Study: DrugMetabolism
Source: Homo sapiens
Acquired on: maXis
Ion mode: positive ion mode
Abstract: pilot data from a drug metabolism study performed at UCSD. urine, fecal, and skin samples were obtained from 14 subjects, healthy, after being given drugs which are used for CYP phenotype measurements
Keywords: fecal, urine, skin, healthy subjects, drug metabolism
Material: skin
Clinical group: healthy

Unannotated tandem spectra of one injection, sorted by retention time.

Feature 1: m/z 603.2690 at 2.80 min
433.1718	7
417.1730	4
416.1695	19
415.1649	100
263.0798	17
246.0708	3
245.0684	10
227.0580	5
151.0345	2

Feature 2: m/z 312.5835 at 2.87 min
298.0274	5
297.1487	11
295.2216	6
294.1896	8
279.1371	37
275.1964	5
275.1591	5
245.0583	5
237.0869	9
223.0755	6
211.0775	7
209.1138	5
207.1358	5
204.0693	10
199.0735	9
189.0885	5
181.0510	28
157.1007	6
149.0580	100
121.0958	7
105.0287	6
99.0756	6

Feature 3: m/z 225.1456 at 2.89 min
225.1461	100
223.1292	9
211.1002	4
208.1408	7
208.1102	5
207.1384	44
206.1043	4
198.0285	5
191.1434	4
167.1111	9
155.1051	10
149.0954	4
143.0657	7
141.0890	4
138.0950	4
127.0844	7
125.0920	5
124.0807	7
123.0782	5
119.0806	7
118.0447	8
81.0258	7

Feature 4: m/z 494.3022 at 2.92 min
492.2664	20
491.2663	42
459.2341	14
317.1035	14
315.1671	15
283.1504	34
281.1464	28
265.1058	18
253.1040	13
233.0794	35
221.1352	23
199.1266	30
185.9224	13
185.0793	16
177.1074	42
175.0945	15
167.0697	15
155.0964	35
151.0375	32
133.0846	100
102.0633	29
89.0559	35

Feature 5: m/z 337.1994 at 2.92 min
337.1999	100
335.1856	16
328.1000	4
327.0974	4
319.1980	8
318.1091	6
291.1118	4
285.0599	6
240.0973	4
230.0708	29
220.0873	5
198.0486	5
194.1603	5
186.1102	4
181.0455	4
179.0030	12
173.1251	5
173.0870	5
143.0842	5
123.0778	5
105.0319	5
99.0395	4

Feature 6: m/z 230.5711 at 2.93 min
225.0636	17
217.0186	3
216.0256	5
215.0204	39
208.0614	3
207.0523	17
198.0104	4
197.0100	36
183.9991	2
181.0372	4
178.9994	17
163.0249	18
160.9889	10
150.0621	14
149.0575	21
145.0152	14
118.9983	2
106.0339	6
105.0289	100

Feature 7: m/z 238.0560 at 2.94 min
231.1010	4
230.9905	4
229.0989	5
219.1460	4
213.9846	4
212.9824	6
201.0774	4
200.9785	4
196.9502	5
195.9386	5
182.9715	13
163.0730	9
163.0304	6
150.0603	22
149.0591	47
143.9808	5
137.0955	4
128.9598	7
106.0324	10
105.0291	100
89.0549	5
81.0287	18

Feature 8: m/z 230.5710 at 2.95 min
226.0635	3
225.0633	12
216.0196	3
215.0206	52
212.1041	4
208.0562	4
207.0541	18
202.0125	2
197.0121	32
184.0013	3
181.0376	12
179.0014	18
163.0249	24
160.9893	11
152.0391	2
150.0607	16
149.0573	23
145.0154	7
106.0314	13
105.0292	100

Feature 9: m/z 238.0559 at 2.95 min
230.9995	9
221.1221	19
213.9842	9
212.9837	26
200.9919	19
198.9682	10
195.9433	12
184.9870	8
175.1096	11
163.1078	8
163.0731	54
163.0251	10
159.1152	9
150.0630	24
149.0573	100
145.0119	9
136.9622	8
127.1041	13
119.0845	16
106.0305	12
105.0306	94
93.0652	18

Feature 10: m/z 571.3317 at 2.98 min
569.3248	16
569.2812	9
568.3146	14
409.1534	9
365.1353	48
351.2216	8
343.1052	23
337.1079	16
309.0688	10
221.1443	13
210.1151	11
209.1537	31
199.0580	10
191.1416	8
188.1051	10
184.0729	22
181.0475	100
177.1106	17
166.0875	18
144.0743	13
133.0856	17
89.0550	14

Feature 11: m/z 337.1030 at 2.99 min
337.1046	100
335.1830	32
335.1217	2
321.2044	1
314.0915	1
301.2307	1
295.0414	1
263.1001	1
258.1083	1
249.1163	1
230.0759	1
221.1135	1
221.0829	1
204.0537	1
181.0792	1
169.0564	1
162.8149	1
154.0155	1
152.0284	1
105.0286	1

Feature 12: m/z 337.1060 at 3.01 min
337.1048	100
335.1838	43
317.0648	1
263.1646	1
250.1261	1
249.1194	1
231.1324	1
223.1018	2
196.0770	2
195.0186	1
185.0698	1
180.1086	1
178.0595	1
153.0947	1
133.0995	1
105.0203	1

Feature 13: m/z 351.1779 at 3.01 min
351.1773	100
349.1951	24
349.1642	25
333.2000	6
295.1494	6
294.1444	8
293.1384	16
277.1048	11
247.0849	7
235.0931	58
228.1138	5
221.1444	6
221.1142	6
206.0971	5
195.0820	6
181.0460	5
171.1156	6
160.0532	5
157.0474	6
131.0833	6
123.0758	7
119.0845	5

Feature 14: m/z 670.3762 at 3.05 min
670.3797	100
668.3721	14
667.2368	11
659.8853	10
597.8350	12
516.3079	11
500.3157	11
467.1798	10
437.7967	9
365.2032	11
365.1400	11
354.2113	9
353.1895	14
333.1734	9
309.2017	9
309.1610	10
267.1586	14
237.1495	13
181.0460	15
133.0827	11
127.0720	9
89.0548	17

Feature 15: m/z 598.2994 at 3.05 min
598.2996	93
596.3578	37
595.3490	46
409.1939	16
365.1538	14
362.1909	14
352.2116	17
349.1754	24
337.1026	31
335.1804	13
307.1697	36
283.1713	23
283.0755	26
261.1110	18
197.0091	16
195.0678	14
191.0703	15
187.1059	13
184.0702	100
149.0930	20
133.0581	18
133.0479	14

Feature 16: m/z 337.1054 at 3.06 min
337.1054	100
335.2263	1
335.1817	9
325.9646	1
321.2068	1
300.0949	1
267.0771	1
267.0394	1
266.0772	1
244.0853	1
243.1357	1
231.0282	1
219.1026	1
203.0384	1
191.1423	1
189.1258	1
188.1045	1
167.0659	1
164.0926	1
163.1137	1
139.0698	1
121.0609	1

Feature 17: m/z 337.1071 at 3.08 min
337.1066	100
335.2216	1
335.1817	11
335.1399	1
334.9084	1
331.1865	1
321.1726	1
319.2348	1
308.1457	1
277.1587	1
269.0751	1
247.0932	1
224.0920	1
208.0369	1
203.9758	1
178.9924	1
177.0848	1
177.0183	1
176.0534	1
172.0279	1
133.0269	1
85.0580	1

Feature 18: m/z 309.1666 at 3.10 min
309.1678	100
307.2283	4
307.1799	16
307.1538	11
263.0581	4
260.0963	4
246.1830	3
245.0709	3
234.1633	3
218.0855	3
213.1263	4
207.1054	3
189.1275	6
181.1186	6
181.0583	3
178.9794	4
173.0878	4
159.0778	3
149.0863	4
147.1109	4
131.0469	4
107.0453	5

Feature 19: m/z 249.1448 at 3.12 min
249.1453	100
247.1479	2
242.0901	2
237.1820	2
227.1125	2
209.1411	2
207.1053	2
205.0777	5
187.0657	2
177.0054	5
169.1283	2
167.0862	3
163.1132	2
158.9960	3
157.0161	2
154.0740	3
153.0864	2
129.0504	2
111.0020	2
107.0461	5
105.0308	5
81.0771	2

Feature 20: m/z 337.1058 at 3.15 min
337.1044	100
335.2654	1
335.2214	2
335.1835	16
334.1719	1
333.0069	1
309.1380	1
297.1584	1
289.0962	1
287.1255	1
249.1458	1
249.0283	1
248.1368	1
199.9760	1
189.0645	1
189.0497	1
184.0945	1
135.0755	1
119.0514	1
109.0573	1
99.0405	1
83.0450	1

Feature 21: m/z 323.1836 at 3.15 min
323.1820	100
321.1972	6
321.1673	13
307.1869	6
306.1782	6
302.0503	5
295.1991	4
276.1624	4
273.0740	4
266.0877	8
265.0862	9
251.1435	4
249.1444	15
245.1558	4
238.1148	4
222.1572	4
216.0851	4
193.0891	4
183.0950	4
167.0417	4
155.1060	4
147.1174	7

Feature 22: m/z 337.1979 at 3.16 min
337.1984	100
335.1837	16
335.1448	4
274.0945	1
257.0853	3
251.1071	1
236.0467	2
229.0798	2
226.1023	1
179.0719	2
128.0522	2

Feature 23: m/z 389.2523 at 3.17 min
389.2514	100
387.1744	4
387.1208	5
372.1563	4
369.1405	5
355.1900	4
331.1848	3
303.0969	4
288.0692	4
281.1187	4
260.0758	4
247.1246	4
231.0318	4
225.1133	4
197.0113	5
195.0780	4
193.1584	4
166.0994	5
164.0627	4
161.1434	4
137.0634	3
131.0820	5

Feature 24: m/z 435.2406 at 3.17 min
435.2368	100
433.2643	18
433.2256	63
417.2514	9
392.1954	7
364.1438	7
357.1316	6
333.1152	9
321.1907	7
267.1542	6
259.1375	6
238.1404	7
233.0820	7
199.1263	8
179.1021	10
177.1036	9
167.1176	6
164.9294	6
135.1140	6
133.1033	6
132.1034	6
123.0439	11

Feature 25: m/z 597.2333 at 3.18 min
595.3433	100
595.2702	14
594.3263	22
421.1653	18
417.1586	29
389.1890	13
337.1052	20
332.1604	12
331.1561	68
287.1306	20
286.1705	12
267.0854	38
265.1474	12
253.1187	13
249.0797	33
209.0782	15
191.0686	12
181.0478	13
177.1070	15
133.0834	13
105.0304	20
89.0554	19

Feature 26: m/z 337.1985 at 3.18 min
337.1993	100
335.6680	2
335.1849	21
335.1492	2
319.1891	1
313.0691	1
302.1378	1
264.0993	1
258.1067	1
255.0674	1
253.1395	2
239.1778	1
203.1286	1
201.0981	1
183.0993	1
167.1033	1
157.0695	1
151.0980	1
137.0867	1
131.0671	1
123.1198	1
123.0399	1

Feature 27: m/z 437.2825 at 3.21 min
437.2880	100
435.2739	24
435.2347	88
421.2690	3
417.2268	5
417.1808	6
381.2215	3
377.2266	6
377.1822	4
356.0267	4
331.1281	4
323.1252	6
322.1632	4
283.0269	3
281.1593	3
279.1476	3
278.1641	3
269.0881	4
267.0545	3
265.1649	4
233.0816	5
107.0644	3

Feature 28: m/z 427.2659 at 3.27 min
427.2682	100
425.2551	10
425.2115	13
425.1372	5
407.2543	4
383.1623	5
341.1048	5
315.6681	4
309.1695	5
290.0922	6
249.1222	4
233.0740	6
231.0161	4
193.0831	4
187.1460	6
177.0848	4
167.0628	4
155.1077	5
136.9178	4
97.0602	4
93.0742	5
85.0579	5

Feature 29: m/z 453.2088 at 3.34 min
453.2098	67
451.2679	100
451.1918	8
450.2170	4
407.1594	4
394.2300	3
393.2206	17
357.1613	3
350.2222	3
349.2017	5
335.1826	23
334.0931	6
265.1054	3
262.0758	3
261.1504	5
261.1156	4
237.1100	3
183.0963	4
145.1104	3
141.0838	4
125.0922	3
109.0605	4

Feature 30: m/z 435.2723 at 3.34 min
435.2706	100
433.2508	19
433.2207	27
419.2770	3
418.2068	3
415.2206	2
401.2108	7
394.2116	2
387.0743	2
361.1640	2
347.1876	3
339.6932	2
323.2126	2
319.1623	4
315.1871	3
253.1476	2
233.1402	3
231.1264	4
227.1217	3
183.1003	6
179.0985	3
175.1021	3

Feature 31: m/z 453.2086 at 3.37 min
453.2110	50
451.2675	100
450.2651	8
433.2627	4
393.2279	6
390.7147	5
377.1928	6
375.2114	4
335.1830	17
334.6624	6
309.1627	8
299.1225	6
262.1073	5
261.1100	6
257.1202	6
251.1260	10
239.1156	5
238.1158	4
225.0713	6
155.1082	6
147.0840	5
143.1106	5

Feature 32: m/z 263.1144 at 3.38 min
263.1154	34
261.1093	100

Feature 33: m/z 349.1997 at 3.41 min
349.1977	100
347.2631	2
347.1861	6
347.1464	6
347.1044	3
329.1813	2
297.0371	2
293.1359	2
275.1212	2
265.1165	2
261.9737	3
229.0907	2
219.0926	3
218.1611	2
213.1482	2
202.1173	2
184.0923	2
149.0565	2
142.1267	2
133.0890	2
113.0886	2
95.0376	2

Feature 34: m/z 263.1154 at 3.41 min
263.1155	31
261.1101	100

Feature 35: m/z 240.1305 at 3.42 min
164.0765	8
163.0732	100
123.0406	2
117.0874	11
105.0297	22

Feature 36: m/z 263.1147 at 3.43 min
263.1147	25
261.1091	100
253.0193	3

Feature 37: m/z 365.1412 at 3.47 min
365.1358	100
363.2171	10
363.1764	13
349.2394	3
347.1804	5
346.2351	3
331.1937	2
314.2029	2
303.1450	5
303.0972	2
295.0795	3
257.0638	2
243.1051	3
219.0991	2
214.1265	2
213.0442	2
197.0981	3
180.1435	2
179.1006	2
139.0400	2
99.0390	2
98.0963	3

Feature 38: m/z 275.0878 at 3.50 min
275.0885	100
263.1042	5
259.1478	5
258.1380	6
255.1700	6
231.1276	8
226.1155	8
219.1352	5
212.0924	7
197.0808	8
197.0097	5
187.0462	8
184.1067	5
177.1631	5
177.0662	8
173.0089	6
157.0824	6
152.0564	4
147.0699	6
141.0853	6
127.0677	5
123.0795	6

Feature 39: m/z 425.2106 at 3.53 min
425.2158	100
423.2410	30
407.2162	15
405.1376	9
389.2399	8
383.1588	11
291.0826	7
285.0218	10
282.0805	8
267.1181	10
251.1522	8
231.1041	13
213.0760	7
186.1409	7
156.0324	7
156.0031	9
149.0614	7
143.1101	9
133.0998	9
99.0433	9
97.0923	7
83.0810	8

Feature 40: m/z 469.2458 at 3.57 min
469.2395	100
467.2604	47
467.2220	57
466.2408	14
453.2463	12
425.2019	13
407.2249	12
385.7048	11
347.1526	9
323.1734	9
308.1448	9
293.1302	11
289.1581	11
267.1543	11
262.1137	13
261.1113	59
255.1174	9
225.1244	10
209.0707	12
191.1032	9
155.1035	9
135.1258	10

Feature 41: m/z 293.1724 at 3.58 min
293.1684	100
277.2194	12
273.1863	14
272.1002	11
238.1150	11
235.1318	46
223.1005	15
195.1323	9
189.1354	10
183.0978	32
177.0870	14
175.1081	9
165.0883	11
159.0279	10
139.1048	10
137.0932	20
124.0470	9
123.1145	9
123.0367	60
105.0293	10
97.0964	11
93.0663	16

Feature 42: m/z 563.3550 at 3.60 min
563.3546	100
561.3422	81
561.2580	10
545.3432	5
543.3329	5
507.3266	5
441.2192	7
365.1261	4
363.2200	5
351.2081	6
338.1006	4
337.1106	6
323.1847	4
293.1606	5
274.1738	4
267.1595	5
251.1285	5
245.1359	5
233.0826	4
201.1262	14
143.1026	7
95.0463	5

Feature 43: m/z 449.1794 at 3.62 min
449.1790	100
447.3026	2
447.2351	9
446.2587	3
431.2330	2
430.2494	1
429.2508	11
411.2360	2
351.2142	3
333.0921	3
264.1685	1
260.1596	1
249.1497	2
245.1372	2
241.1430	3
233.1203	2
233.0689	2
227.1275	6
193.1252	2
191.0996	2
185.1096	2
133.0629	4

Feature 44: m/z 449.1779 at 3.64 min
449.1779	100
447.2342	9
429.2405	3
402.2105	2
395.9857	2
392.2657	2
391.2360	2
360.0949	2
350.1405	2
334.1776	2
333.0976	5
299.1914	2
233.1176	2
217.1470	2
204.0948	2
199.1041	2
191.0858	2
167.1019	3
149.1065	2
149.0854	2
149.0577	3
139.1036	2

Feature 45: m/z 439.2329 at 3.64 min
439.2329	100
437.2851	18
437.2449	21
423.1191	5
408.2091	5
312.1283	6
294.1127	10
288.1529	4
284.0313	5
283.6859	4
267.1525	7
264.1582	6
251.1263	8
246.1612	4
233.0649	5
232.1391	4
211.0893	8
207.0948	6
192.1465	4
179.1025	5
165.0816	5
123.0402	15

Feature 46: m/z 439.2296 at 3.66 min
439.2303	100
437.2787	11
437.2520	20
437.2137	11
437.1130	4
436.2854	12
422.2995	5
421.2234	4
401.2232	3
363.2367	4
353.1621	3
325.1200	3
323.1009	4
294.1119	4
257.1529	3
249.1369	3
207.1343	4
203.1502	3
183.1184	3
179.1038	5
163.1146	3
97.0667	3

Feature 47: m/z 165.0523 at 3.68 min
165.0542	100
154.9979	6
137.0868	4
121.0304	13
95.0791	6
84.9559	4

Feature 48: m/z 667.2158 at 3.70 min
665.4021	7
665.3111	11
663.3790	7
508.6745	5
480.0184	5
469.2215	6
449.2221	5
439.2280	6
389.2086	5
371.1132	5
365.1314	7
355.1086	5
354.1053	31
353.0994	100
349.1926	8
338.1066	10
337.1036	55
333.2151	6
323.0341	5
321.2054	8
287.1685	5
259.1673	5

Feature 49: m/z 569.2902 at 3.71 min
569.2936	100
567.3762	29
567.3162	23
567.2903	21
567.2468	9
566.3710	43
566.3096	14
566.2520	7
565.3699	13
551.3275	8
519.3540	7
504.2982	8
417.2274	7
409.2301	9
395.2097	11
381.1889	8
333.2055	8
305.1397	7
265.1404	9
251.1260	8
192.1560	7
143.1061	6

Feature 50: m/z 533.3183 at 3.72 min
531.3472	45
531.2819	71
531.2661	73
530.2817	16
520.2664	15
518.3260	34
517.3185	20
477.2799	20
472.2954	15
420.2474	27
419.2397	40
394.1725	14
375.1843	14
374.1843	22
351.2172	31
265.1482	15
261.1077	100
258.1117	15
235.0959	15
228.1854	14
227.1189	21
184.0730	63

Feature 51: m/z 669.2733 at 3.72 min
669.2733	100
667.3283	7
620.8215	3
611.2513	4
610.2582	9
609.2556	16
549.2380	8
510.1660	3
489.2077	4
457.2500	2
429.1867	3
405.6584	3
365.1312	5
354.1035	5
353.1010	42
352.2213	3
345.1334	3
338.1086	9
337.1939	3
337.1068	37
227.1365	9
169.0986	3

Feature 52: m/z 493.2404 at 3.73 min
493.2412	100
491.3000	12
491.2539	13
491.0720	3
490.3015	3
490.2354	4
477.2870	3
475.2923	4
447.2281	3
395.2341	3
393.2363	3
393.0170	3
352.4352	3
310.1822	3
291.1514	3
229.1238	3
227.1667	4
219.1392	3
181.1263	4
181.0849	3
124.0800	3
107.0835	5

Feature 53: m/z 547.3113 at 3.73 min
545.3452	17
545.3092	19
544.3333	7
529.2966	13
512.2630	7
431.2338	7
411.2741	7
401.2188	9
387.2448	15
387.2100	13
373.2241	7
359.2060	8
338.1064	8
337.1062	100
335.1815	7
307.1562	9
261.1081	14
233.0786	22
227.1306	12
179.0677	7
177.1311	7
171.1008	8

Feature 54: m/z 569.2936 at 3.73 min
569.2920	100
567.3972	24
567.3510	28
567.3181	57
567.2367	12
566.3757	58
566.3374	37
553.3037	15
552.3088	9
387.1419	7
379.1704	8
361.2132	7
354.1046	8
353.1027	11
337.1081	16
327.1811	9
291.1273	9
281.0690	8
251.1206	12
225.1431	7
185.1044	8
157.0378	7

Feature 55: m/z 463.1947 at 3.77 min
463.1947	100
461.2839	7
443.2834	3
427.3580	2
375.1787	2
351.7076	2
349.7297	3
347.1117	5
307.1853	3
287.2554	3
287.2021	4
271.1215	5
261.1100	3
251.1259	3
235.0892	2
217.0787	4
182.0886	3
174.1332	2
149.1302	3
149.0976	3
135.0778	3
85.0621	3

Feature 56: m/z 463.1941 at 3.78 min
463.1938	100
461.2873	7
461.2520	6
461.2218	5
387.2034	2
373.1589	2
349.1999	2
347.1064	6
341.2011	2
333.2058	2
321.1567	3
295.2284	2
273.1725	2
263.0038	2
261.1808	3
261.1144	2
240.0854	2
239.1271	3
215.1874	2
201.1559	2
143.1066	2
115.0714	2

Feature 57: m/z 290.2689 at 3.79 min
290.2727	100
272.2573	14
265.1573	9
261.1793	13
254.2512	7
253.2149	7
251.1302	8
245.1774	8
239.1140	7
235.2025	6
231.1336	6
219.1349	7
204.1134	9
194.0944	7
190.0912	7
189.0498	8
177.0892	7
109.0960	10
105.0137	10
99.0422	10
97.0604	7
86.0629	7

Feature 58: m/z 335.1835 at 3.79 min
335.1819	100
333.2040	12
326.1550	5
303.6731	5
293.9017	6
279.2251	12
275.1730	5
251.0174	4
236.1614	5
235.1322	4
223.1383	5
222.0686	5
220.1001	5
195.0885	6
179.0971	6
168.9973	5
167.1009	9
149.0511	6
135.1121	5
107.0853	4
105.0302	8
96.0829	4

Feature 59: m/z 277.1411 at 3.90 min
277.1405	100
275.2787	4
272.1130	3
266.8218	3
266.1112	4
265.2945	3
259.1635	3
253.0967	3
247.1432	5
201.1354	3
193.1167	4
187.0059	3
186.0966	3
186.0626	3
179.1757	3
179.1030	3
155.1059	3
149.1513	3
147.1135	3
131.0813	3
125.0542	3
123.1234	4

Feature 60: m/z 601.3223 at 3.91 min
599.2938	11
598.3635	10
598.3252	14
585.3178	12
584.3123	21
583.3158	100
567.3484	10
565.3073	10
415.2376	19
414.2212	16
413.2208	87
397.2239	26
395.2101	14
365.1349	38
337.1042	17
307.1552	9
228.1272	16
227.1277	50
190.1131	11
189.1127	10
171.0969	14
125.0974	10

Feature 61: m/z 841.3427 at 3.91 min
841.3419	100
839.4183	4
839.3832	4
839.3374	4
837.4726	4
782.3334	16
781.3224	14
736.4536	3
721.2982	8
710.3017	4
661.2972	4
656.2463	3
552.2751	3
459.1772	3
457.1831	3
399.2075	3
375.1063	4
366.1834	4
314.6788	3
254.2513	3
227.1750	3
227.1270	4

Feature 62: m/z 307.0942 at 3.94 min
307.0942	100
305.1608	10
301.0796	4
299.2041	4
298.1422	8
290.1495	5
287.1869	4
263.0764	17
262.1533	4
228.0641	4
227.0519	3
215.1440	3
192.1399	3
191.1046	3
189.0927	4
187.0390	5
180.0745	4
175.0971	5
149.0241	3
137.0555	7
107.0812	6
93.0703	6

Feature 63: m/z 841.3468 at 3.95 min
841.3463	100
839.3441	2
838.4222	2
783.3419	2
782.3310	7
781.3260	23
722.3150	5
721.2998	7
663.2950	2
661.2964	2
601.2607	2
507.2566	2
481.2067	2
399.2234	2
361.1754	2
339.1982	3
280.1822	2
279.1746	2
245.1371	2
231.1316	2
181.0780	2
165.0711	2
